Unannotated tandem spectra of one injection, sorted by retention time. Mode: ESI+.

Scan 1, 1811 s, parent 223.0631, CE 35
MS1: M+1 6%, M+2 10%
strong (above 20% of base peak): 207.106. weak (below 20%): 182.997 / 208.071 / 209.051 / 210.101.

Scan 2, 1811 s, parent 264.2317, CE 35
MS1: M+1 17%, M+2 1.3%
strong (above 20% of base peak): 219.258.

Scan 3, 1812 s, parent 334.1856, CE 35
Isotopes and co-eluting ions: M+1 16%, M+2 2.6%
strong (above 20% of base peak): 244.117 / 278.085.

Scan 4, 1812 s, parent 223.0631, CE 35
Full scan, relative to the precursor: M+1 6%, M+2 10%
strong (above 20% of base peak): 208.074. weak (below 20%): 183.058 / 207.056 / 210.111.

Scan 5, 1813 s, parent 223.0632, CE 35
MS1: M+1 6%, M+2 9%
strong (above 20% of base peak): 207.080 / 208.102. weak (below 20%): 209.037.

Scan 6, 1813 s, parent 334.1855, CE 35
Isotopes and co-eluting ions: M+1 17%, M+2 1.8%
strong (above 20% of base peak): 244.172 / 278.067.

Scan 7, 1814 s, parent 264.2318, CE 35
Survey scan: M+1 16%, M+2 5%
strong (above 20% of base peak): 219.231. weak (below 20%): 220.149 / 246.084 / 249.116.

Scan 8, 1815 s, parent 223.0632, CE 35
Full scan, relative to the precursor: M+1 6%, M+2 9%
strong (above 20% of base peak): 208.117. weak (below 20%): 182.972 / 207.236 / 210.021.

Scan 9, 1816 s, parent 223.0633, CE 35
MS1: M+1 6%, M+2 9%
strong (above 20% of base peak): 207.085 / 208.072. weak (below 20%): 209.048.

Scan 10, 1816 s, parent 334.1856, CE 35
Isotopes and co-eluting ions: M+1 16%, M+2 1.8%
strong (above 20% of base peak): 244.148 / 278.129.

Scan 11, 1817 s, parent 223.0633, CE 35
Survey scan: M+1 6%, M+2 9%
strong (above 20% of base peak): 208.059. weak (below 20%): 182.944 / 207.242 / 210.034.

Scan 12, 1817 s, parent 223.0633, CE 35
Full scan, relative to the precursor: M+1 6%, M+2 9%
strong (above 20% of base peak): 209.075. weak (below 20%): 184.117 / 207.029 / 211.093.

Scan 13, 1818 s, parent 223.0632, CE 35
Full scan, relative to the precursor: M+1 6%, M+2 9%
strong (above 20% of base peak): 207.127. weak (below 20%): 208.085 / 209.065.

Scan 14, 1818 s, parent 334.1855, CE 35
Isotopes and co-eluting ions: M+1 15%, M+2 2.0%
strong (above 20% of base peak): 244.161 / 278.058. weak (below 20%): 228.201.

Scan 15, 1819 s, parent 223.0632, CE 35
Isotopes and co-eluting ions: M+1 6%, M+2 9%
strong (above 20% of base peak): 208.122. weak (below 20%): 183.065 / 207.111 / 210.094.

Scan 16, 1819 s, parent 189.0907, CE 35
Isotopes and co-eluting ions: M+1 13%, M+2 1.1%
strong (above 20% of base peak): 161.193 / 171.135. weak (below 20%): 95.132 / 105.140 / 107.146 / 121.112 / 131.122 / 133.175 / 143.141 / 145.065 / 147.165 / 147.977.

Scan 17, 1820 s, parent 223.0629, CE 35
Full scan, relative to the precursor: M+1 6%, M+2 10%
strong (above 20% of base peak): 207.113. weak (below 20%): 208.124 / 209.072 / 210.088.

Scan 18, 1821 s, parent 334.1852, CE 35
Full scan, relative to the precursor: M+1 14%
strong (above 20% of base peak): 244.249 / 278.039. weak (below 20%): 316.285.

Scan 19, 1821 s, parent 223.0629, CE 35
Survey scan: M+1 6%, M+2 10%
strong (above 20% of base peak): 208.076. weak (below 20%): 182.977 / 210.051.

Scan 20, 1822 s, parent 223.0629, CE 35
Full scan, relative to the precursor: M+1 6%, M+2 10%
strong (above 20% of base peak): 209.041. weak (below 20%): 184.084 / 207.008 / 211.014.

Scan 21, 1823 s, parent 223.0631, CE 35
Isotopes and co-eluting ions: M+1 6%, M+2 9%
strong (above 20% of base peak): 207.052. weak (below 20%): 208.150 / 209.055 / 210.013.

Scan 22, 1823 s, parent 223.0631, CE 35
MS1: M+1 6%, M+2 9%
strong (above 20% of base peak): 208.116. weak (below 20%): 183.093 / 207.106 / 210.031.

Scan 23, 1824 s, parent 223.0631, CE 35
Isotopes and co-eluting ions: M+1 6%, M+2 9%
strong (above 20% of base peak): 209.083. weak (below 20%): 184.108 / 207.015 / 210.973.

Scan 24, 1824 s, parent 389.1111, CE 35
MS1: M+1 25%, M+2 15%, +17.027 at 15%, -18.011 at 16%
strong (above 20% of base peak): 296.940 / 371.052. weak (below 20%): 133.005 / 166.889 / 235.219 / 255.184 / 325.078 / 347.746 / 372.000.

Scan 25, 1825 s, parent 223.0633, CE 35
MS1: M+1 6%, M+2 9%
strong (above 20% of base peak): 207.080 / 208.069. weak (below 20%): 209.072.

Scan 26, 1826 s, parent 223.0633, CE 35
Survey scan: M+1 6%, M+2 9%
strong (above 20% of base peak): 208.014. weak (below 20%): 183.065 / 210.111.

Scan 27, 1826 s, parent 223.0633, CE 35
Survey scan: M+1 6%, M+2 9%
strong (above 20% of base peak): 209.064. weak (below 20%): 183.782 / 207.214 / 211.085.

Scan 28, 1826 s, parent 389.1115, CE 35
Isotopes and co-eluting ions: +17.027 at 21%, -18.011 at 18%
strong (above 20% of base peak): 296.953. weak (below 20%): 149.107 / 166.940 / 223.136 / 343.079 / 347.673 / 371.244.

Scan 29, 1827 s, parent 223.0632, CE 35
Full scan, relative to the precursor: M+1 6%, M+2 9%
strong (above 20% of base peak): 207.080. weak (below 20%): 208.090 / 209.070.

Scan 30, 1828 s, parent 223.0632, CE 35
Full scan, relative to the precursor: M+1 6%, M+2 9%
strong (above 20% of base peak): 208.113. weak (below 20%): 183.088 / 210.055.

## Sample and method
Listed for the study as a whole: Physcomitrium patens, blank sample
Mass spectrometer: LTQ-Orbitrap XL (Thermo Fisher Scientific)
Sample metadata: strain: Gransden; tissue: gametophore; organism: Physcomitrium patens
Title: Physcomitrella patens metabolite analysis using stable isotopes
